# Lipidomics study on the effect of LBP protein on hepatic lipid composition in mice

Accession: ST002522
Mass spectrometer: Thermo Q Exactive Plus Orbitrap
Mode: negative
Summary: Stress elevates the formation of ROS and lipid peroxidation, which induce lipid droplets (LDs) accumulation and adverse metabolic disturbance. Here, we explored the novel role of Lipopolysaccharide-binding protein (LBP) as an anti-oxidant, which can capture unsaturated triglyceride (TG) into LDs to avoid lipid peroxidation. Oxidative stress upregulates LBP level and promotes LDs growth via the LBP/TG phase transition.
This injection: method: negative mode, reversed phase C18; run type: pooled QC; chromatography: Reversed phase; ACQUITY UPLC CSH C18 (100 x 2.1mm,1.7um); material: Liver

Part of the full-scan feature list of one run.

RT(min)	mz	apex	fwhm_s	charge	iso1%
1.23	681.3812	9.4e4	12	-	-
1.26	562.8114	1.7e5	20	-	-
1.26	494.8241	1.6e5	20	-	-
1.26	297.1510	1.3e5	11	-	-
1.26	499.3051	1.2e5	15	-	-
1.26	578.7856	1.1e5	16	-	-
1.26	349.1070	9.4e4	11	-	-
1.26	361.1610	8.4e4	12	-	-
1.26	662.7463	7.7e4	18	-	-
1.28	426.8366	2.1e5	20	-	-
1.28	478.8501	1.7e5	24	-	-
1.28	630.7986	9.2e4	23	-	-
1.30	333.1333	1.0e5	12	-	-
1.32	666.0562	6.1e5	14	-	-
1.32	361.2361	2.5e5	11	1	15
1.32	390.2375	1.2e5	8	-	-
1.32	314.2397	1.0e5	29	-	-
1.32	335.2207	8.7e4	20	-	-
1.35	410.8630	3.6e5	23	-	-
1.35	326.9020	2.1e5	27	-	-
1.35	249.1477	1.7e5	15	1	25
1.35	342.8758	1.3e5	24	-	-
1.35	546.8375	1.3e5	22	-	-
1.35	517.3139	8.5e4	14	-	-
1.35	214.9983	7.8e4	18	-	-
1.37	703.2461	1.8e5	11	-	-
1.37	610.3121	1.4e5	12	1	44
1.37	258.9151	1.2e5	29	-	-
1.37	643.2852	9.3e4	9	1	39
1.37	275.1668	9.1e4	9	-	-
1.39	311.1666	6.0e5	12	1	17
1.39	667.0587	3.0e5	11	1	30
1.39	687.2728	2.5e5	11	1	38
1.39	247.8080	2.1e5	11	-	-
1.39	337.2362	1.9e5	13	1	20
1.39	555.2694	1.5e5	13	1	39
1.39	432.2183	9.4e4	18	-	-
1.41	586.3121	6.2e5	12	1	33
1.41	318.7350	6.1e5	12	-	-
1.41	360.2192	1.3e5	11	-	-
1.41	265.1217	1.1e5	8	-	-
1.41	353.1978	9.2e4	9	-	-
1.41	771.2333	8.2e4	11	-	-
1.44	522.2591	1.5e5	13	-	-
1.44	531.2693	1.1e5	11	-	-
1.44	286.9679	1.0e5	17	-	-
1.44	530.8632	9.2e4	16	-	-
1.44	582.2209	8.7e4	11	-	-
1.44	248.8981	8.3e4	9	-	-
1.46	394.8889	3.2e5	24	-	-
1.46	218.9805	2.9e5	34	-	-
1.46	595.2860	2.0e5	11	1	32
1.46	566.2470	1.1e5	12	-	-
1.46	230.0269	9.3e4	22	-	-
1.48	498.2596	5.9e5	13	1	27
1.48	410.2343	4.5e5	13	1	28
1.48	386.1281	1.6e5	5	-	-
1.48	440.8856	9.5e4	13	-	-
1.48	203.0584	8.0e4	19	-	-
1.50	562.3117	9.8e5	11	1	34
1.50	386.2345	8.0e5	12	1	27
1.50	456.8589	1.2e5	15	-	-
1.50	483.3091	1.0e5	9	-	-
1.50	345.1471	1.0e5	7	-	-
1.50	456.1844	8.8e4	5	-	-
1.50	780.2476	8.5e4	7	-	-
1.50	540.8195	8.2e4	20	-	-
1.52	325.1820	8.2e5	11	1	23
1.52	696.2879	6.3e5	10	1	33
1.52	764.2752	4.6e5	8	1	31
1.52	233.1528	3.4e5	15	-	-
1.52	285.2051	1.9e5	20	-	-
1.52	832.2624	1.8e5	8	-	-
1.52	317.2099	1.6e5	16	-	-
1.52	247.1684	1.6e5	7	-	-
1.52	826.2451	1.5e5	7	-	-
1.52	602.2994	1.5e5	11	-	-
1.52	215.0201	1.3e5	29	-	-
1.52	536.2958	1.3e5	9	-	-
1.52	816.2885	1.3e5	5	-	-
1.52	894.2315	1.2e5	5	-	-
1.52	848.2360	1.2e5	5	-	-
1.52	284.1929	9.2e4	11	-	-
1.52	670.2850	8.6e4	5	-	-
1.55	621.2986	6.2e5	17	1	30
1.55	748.3013	4.0e5	11	1	34
1.55	742.2836	3.0e5	13	1	44
1.55	878.2578	1.4e5	8	-	-
1.55	664.2894	1.2e5	5	-	-
1.55	900.2472	8.8e4	7	-	-
1.57	507.2691	6.8e5	13	1	30
1.57	512.2957	4.8e5	15	1	29
1.57	672.2883	4.7e5	11	-	-
1.57	552.3061	3.6e5	11	1	32
1.57	474.2595	3.5e5	11	-	-
1.57	676.2231	3.2e5	10	-	-
1.57	343.2255	2.4e5	14	-	-
1.57	808.2619	2.3e5	6	-	-
1.57	728.2364	1.9e5	14	-	-
1.57	810.2705	1.9e5	16	-	-
1.57	227.1269	1.6e5	12	-	-
1.57	306.9356	1.4e5	7	-	-
1.57	214.9959	1.3e5	34	-	-
1.57	388.8719	1.1e5	11	-	-
1.57	255.1583	8.9e4	12	-	-
1.59	660.2495	4.6e5	11	-	-
1.59	608.2365	4.5e5	14	1	47
1.59	740.2748	3.1e5	10	-	-
1.59	524.2284	2.3e5	9	-	-
1.59	722.2190	2.0e5	11	-	-
1.59	1155.6547	1.9e5	7	-	-
1.59	1091.6046	1.8e5	7	-	-
1.59	734.2551	1.6e5	18	-	-
1.59	758.2546	1.4e5	8	-	-
1.59	632.3525	1.2e5	6	-	-
1.59	253.1790	1.2e5	11	-	-
1.62	724.3011	4.2e5	15	1	33
1.62	1067.6041	3.9e5	9	1	73
1.62	654.2323	3.8e5	10	-	-
1.62	283.1895	3.5e5	22	-	-
1.62	1131.6563	3.4e5	12	1	68
1.62	606.2991	2.9e5	15	-	-
1.62	327.2309	1.6e5	5	-	-
1.62	293.2103	1.5e5	8	-	-
1.62	243.1583	1.2e5	61	-	-
1.62	471.3293	1.2e5	19	-	-
1.62	802.2444	1.2e5	8	-	-
1.64	528.3056	7.8e5	9	1	41
1.64	648.2888	4.4e5	14	1	47
1.64	718.2844	3.9e5	14	-	-
1.64	301.5420	3.4e5	12	-	-
1.64	704.3370	2.2e5	7	1	54
1.64	608.3534	1.4e5	11	-	-
1.64	297.2047	9.9e4	11	-	-
1.66	552.2696	8.2e5	10	1	31
1.66	1043.6060	5.8e5	9	1	67
1.66	303.2306	3.3e5	11	-	-
1.66	1107.6557	3.3e5	11	1	65
1.66	680.3394	3.0e5	8	-	-
1.66	786.2713	2.4e5	12	-	-
1.66	434.2341	2.2e5	14	-	-
1.66	714.1907	1.6e5	14	-	-
1.66	846.2315	1.5e5	12	-	-
1.68	504.3064	8.0e5	12	1	37
1.68	584.2366	5.7e5	12	-	-
1.68	1083.6552	3.4e5	8	-	-
1.68	698.2189	3.2e5	12	1	38
1.68	652.2232	2.8e5	12	-	-
1.68	578.2987	2.5e5	15	-	-
1.68	1087.5923	2.5e5	7	-	-
1.68	279.2310	1.5e5	12	-	-
1.68	784.2623	1.5e5	16	-	-
1.68	229.1062	1.4e5	22	-	-
1.71	636.2495	8.7e5	11	1	26
1.71	339.1974	7.5e5	13	-	-
1.71	700.3015	6.5e5	16	-	-
1.71	694.2845	6.2e5	14	1	31
1.71	1019.6051	6.1e5	9	1	51
1.71	630.2325	5.5e5	12	-	-
1.71	440.2411	5.3e5	10	1	44
1.71	842.3884	2.7e5	12	-	-
1.71	716.2747	2.4e5	16	-	-
1.71	1001.5584	2.4e5	8	1	73
1.71	554.2989	2.4e5	9	-	-
1.71	704.2363	2.2e5	14	-	-
1.71	1111.5913	2.1e5	7	-	-
1.71	559.3003	1.7e5	10	-	-
1.71	616.2889	1.5e5	13	-	-
1.71	267.1946	1.4e5	18	-	-
1.71	460.2704	1.0e5	10	-	-
1.73	528.2694	7.6e5	11	1	41
1.73	518.2465	2.3e5	11	-	-
1.73	500.2405	1.8e5	8	-	-
1.73	303.1979	1.3e5	10	-	-
1.73	1023.5389	1.3e5	8	-	-
1.73	241.1790	1.2e5	15	-	-
1.73	298.2450	1.1e5	20	-	-
1.75	597.3012	1.0e6	14	1	33
1.75	544.2625	9.9e5	16	1	27
1.75	762.2708	2.3e5	15	-	-
1.75	720.2099	1.9e5	10	-	-
1.75	560.2353	1.7e5	12	-	-
1.75	766.2057	1.6e5	8	-	-
1.75	768.2879	1.6e5	16	-	-
1.77	615.3426	2.8e5	28	-	-
1.77	612.2500	2.0e5	15	-	-
1.77	701.3042	1.6e5	19	-	-
1.77	778.2441	1.4e5	16	-	-
1.77	674.2194	1.3e5	11	-	-
1.77	496.2646	1.3e5	16	-	-
1.80	526.3117	4.3e5	11	1	40
1.80	600.1996	3.5e5	5	-	-
1.80	504.2705	2.9e5	9	1	27
1.80	710.2559	2.6e5	13	-	-
1.80	367.9040	2.5e5	9	-	-
1.80	646.2044	2.2e5	12	-	-
1.80	340.2006	1.6e5	12	-	-
1.80	462.2653	1.4e5	9	-	-
1.80	390.8681	1.2e5	5	-	-
1.82	250.1431	1.2e5	11	-	-
1.82	530.3212	1.2e5	11	-	-
1.82	343.2465	1.0e5	14	-	-
1.82	213.0751	9.5e4	14	-	-
1.84	658.3297	5.4e5	12	1	34
1.84	720.3002	1.8e5	8	-	-
1.84	606.2324	1.5e5	12	-	-
1.84	203.0583	1.2e5	20	-	-
1.84	788.2857	1.1e5	8	-	-
1.84	228.9581	9.9e4	15	-	-
1.84	243.1946	9.6e4	18	-	-
1.84	299.9169	9.3e4	12	-	-
1.86	726.3172	2.0e5	9	1	34
1.86	326.9014	1.7e5	16	-	-
1.86	280.9362	1.5e5	19	-	-
1.86	388.8715	1.3e5	14	-	-
1.86	508.8728	1.2e5	12	-	-
1.86	438.2598	9.5e4	10	-	-
1.86	316.8852	7.6e4	11	-	-
1.89	526.2898	8.9e5	22	1	32
1.89	552.3273	4.1e5	14	1	28
1.89	310.9287	3.7e5	16	-	-
1.89	248.9587	2.7e5	14	-	-
1.89	446.9027	2.2e5	12	-	-
1.89	316.9455	2.2e5	15	-	-
1.89	440.8859	2.1e5	15	-	-
1.89	226.9641	1.4e5	15	-	-
1.89	570.2782	1.4e5	11	-	-
1.89	288.9344	1.3e5	41	-	-
1.91	316.7367	8.5e5	14	-	-
1.91	248.8980	1.3e5	11	-	-
1.91	215.0176	1.1e5	11	-	-
1.91	254.9151	7.9e4	8	-	-
1.93	489.2745	5.4e5	12	1	32
1.93	378.9158	4.6e5	11	-	-
1.93	372.8989	1.8e5	20	-	-
1.93	456.8586	1.6e5	15	-	-
1.93	462.8759	1.4e5	12	-	-
1.93	514.8897	1.3e5	12	-	-
1.93	524.8454	1.2e5	10	-	-
1.93	384.9329	1.1e5	10	-	-
1.93	530.8634	9.4e4	10	-	-
1.93	362.9387	8.3e4	10	-	-
1.93	592.8335	8.2e4	7	-	-
1.96	473.2793	2.6e5	11	1	24
1.96	258.9142	9.7e4	22	-	-
1.96	692.4110	9.0e4	4	-	-
1.98	464.2753	2.3e5	12	-	-
1.98	608.3523	2.1e5	11	-	-
1.98	585.3008	1.6e5	12	-	-
2.00	744.2880	6.2e5	16	1	30
2.00	554.2849	3.4e5	10	-	-
2.00	616.3582	3.1e5	11	1	27
2.00	739.2746	2.8e5	15	-	-
2.00	395.2413	1.7e5	9	-	-
2.00	812.2757	1.6e5	23	-	-
2.00	874.2443	1.5e5	7	-	-
2.00	214.9958	1.4e5	19	-	-
2.00	666.2713	1.4e5	15	-	-
2.00	722.2937	1.2e5	15	-	-
2.00	293.2101	1.1e5	18	-	-
2.02	540.2882	7.0e5	11	-	-
2.02	598.2856	2.9e5	15	-	-
2.02	557.3170	2.3e5	16	-	-
2.02	760.2619	1.7e5	12	-	-
2.02	822.2307	1.7e5	19	-	-
2.02	471.3293	1.4e5	22	-	-
2.02	221.0228	1.4e5	35	-	-
2.02	619.3357	1.1e5	9	-	-
2.05	528.3057	6.8e5	12	-	-
2.05	269.2103	5.8e5	19	1	15
2.05	511.2873	4.9e5	8	1	42
2.05	806.2585	3.9e5	15	-	-
2.05	654.3070	3.1e5	15	-	-
2.05	1530.9834	2.4e5	8	-	-
2.05	540.0904	2.2e5	8	-	-
2.05	728.4317	2.2e5	12	-	-
2.05	694.4260	2.0e5	8	-	-
2.05	594.3383	2.0e5	19	-	-
2.05	708.2393	1.7e5	18	-	-
2.05	327.2153	1.4e5	90	-	-
2.05	303.2306	1.1e5	8	-	-
2.07	738.2718	9.1e5	15	-	-
2.07	624.2884	6.9e5	12	1	32
2.07	685.2496	3.7e5	12	-	-
2.07	1165.6140	3.2e5	11	1	63
2.07	584.3539	3.1e5	9	-	-
2.07	624.3480	2.8e5	18	-	-
2.07	754.2436	2.2e5	15	-	-
2.07	640.2509	2.1e5	11	-	-
2.07	660.2774	2.1e5	14	-	-
2.07	377.2700	1.6e5	27	-	-
2.07	727.2597	1.5e5	8	-	-
2.07	584.3160	1.4e5	12	-	-
2.07	556.3146	1.3e5	16	-	-
2.07	734.2574	1.1e5	9	-	-
2.09	530.2988	7.4e5	15	1	39
2.09	592.2896	6.1e5	12	1	32
2.09	686.2554	6.0e5	12	1	21
2.09	1171.6304	5.3e5	8	1	52
2.09	540.5551	2.6e5	8	-	-
2.09	682.2567	2.3e5	9	-	-
2.09	1233.5997	2.0e5	10	1	54
2.09	656.2958	1.1e5	7	-	-
2.09	600.2839	1.0e5	9	-	-
2.11	1061.6738	9.7e5	12	1	55
2.11	692.2755	3.7e5	14	-	-
2.11	529.3094	2.0e5	15	-	-
2.11	336.2524	1.9e5	8	-	-
2.11	622.2341	1.6e5	8	-	-
2.11	655.3096	1.3e5	9	-	-
2.11	500.3641	1.3e5	54	-	-
2.11	257.1737	1.2e5	14	-	-
2.14	295.2255	6.7e5	11	1	23
2.14	506.3215	6.3e5	14	1	40
2.14	1015.5924	5.0e5	8	1	71
2.14	696.3000	4.7e5	12	-	-
2.14	1129.6583	3.5e5	12	1	49
2.14	301.5417	3.3e5	19	-	-
2.14	542.2445	2.1e5	8	-	-
2.14	753.2369	1.6e5	12	-	-
2.14	452.4516	1.0e5	8	-	-
2.16	582.2325	6.8e5	12	1	37
2.16	487.2875	5.1e5	12	-	-
2.16	255.2310	3.9e5	18	-	-
2.16	618.3057	2.1e5	10	-	-
2.16	567.3194	1.6e5	7	-	-
2.16	510.2330	1.6e5	14	-	-
2.18	638.3633	4.5e5	22	1	52
2.18	632.3385	3.4e5	8	-	-
2.18	927.5395	2.4e5	5	-	-
2.18	568.2442	1.9e5	5	-	-
2.18	764.2866	1.9e5	12	-	-
2.18	536.2952	1.8e5	14	-	-
2.18	664.3805	1.7e5	15	-	-
2.18	325.1999	1.2e5	11	-	-
2.18	255.1581	1.1e5	11	-	-
2.21	588.2498	9.0e5	12	1	27
2.21	973.6209	7.7e5	11	1	55
2.21	702.3169	4.9e5	14	1	39
2.21	905.5586	3.9e5	10	-	-
2.21	552.1993	3.8e5	11	-	-
2.21	536.2365	2.6e5	7	-	-
2.21	1041.6086	2.5e5	11	-	-
2.21	718.2057	2.1e5	12	-	-
2.21	604.2232	1.6e5	8	-	-
2.21	832.2732	1.6e5	8	-	-
2.21	566.2589	1.5e5	12	-	-
2.21	712.2704	1.4e5	12	-	-
2.21	696.3411	1.4e5	5	-	-
2.21	345.2407	1.4e5	11	-	-
2.21	650.3036	1.1e5	22	-	-
2.21	271.1896	8.1e4	16	-	-
2.23	650.2203	4.1e5	11	-	-
2.23	953.5562	2.7e5	7	-	-
2.23	656.2364	2.6e5	10	-	-
2.23	578.2165	2.1e5	16	-	-
2.23	999.6362	2.1e5	8	-	-
2.23	770.3032	1.4e5	26	-	-
2.23	537.2532	1.3e5	10	-	-
2.23	443.2979	9.9e4	14	-	-
2.25	931.5742	3.6e5	10	1	60
2.25	620.1875	1.3e5	11	-	-
2.25	568.2623	1.1e5	12	-	-
2.27	667.3036	8.9e5	14	1	35
2.27	592.3585	5.6e5	19	1	36
2.27	506.2855	4.9e5	11	1	31
2.27	957.5903	3.0e5	8	1	41
2.27	646.2030	1.8e5	14	-	-
2.27	562.2514	1.8e5	11	-	-
2.27	524.3320	1.5e5	11	-	-
2.30	390.2655	3.2e5	10	-	-
2.30	377.0830	1.7e5	10	-	-
2.30	594.2604	1.6e5	5	-	-
2.30	658.3539	1.5e5	8	-	-
2.30	350.2675	1.5e5	6	-	-
2.30	803.2779	1.4e5	8	-	-
2.30	699.2389	1.4e5	11	-	-
2.30	698.2294	1.3e5	11	-	-
2.30	714.1898	1.2e5	11	-	-
2.30	619.2194	9.5e4	10	-	-
2.32	608.2489	6.8e5	12	1	23
2.32	676.2352	3.8e5	15	1	43
2.32	682.2528	3.5e5	14	-	-
2.32	735.2912	2.9e5	12	1	44
2.32	729.2736	2.6e5	11	-	-
2.32	280.9363	1.6e5	48	-	-
2.32	979.5716	1.6e5	8	-	-
2.32	797.2599	1.6e5	8	-	-
2.32	536.2500	1.2e5	8	-	-
2.32	576.2576	1.2e5	11	-	-
2.32	624.2196	1.0e5	12	-	-
2.32	767.2271	9.4e4	11	-	-
2.32	490.2778	8.9e4	11	-	-
2.34	614.2656	8.6e5	14	1	27
2.34	664.4152	5.7e5	12	1	46
2.34	697.3519	2.8e5	19	1	32
2.34	750.2397	1.7e5	16	-	-
2.34	684.4052	1.5e5	12	-	-
2.34	598.2409	1.5e5	14	-	-
2.34	812.2086	1.2e5	15	-	-
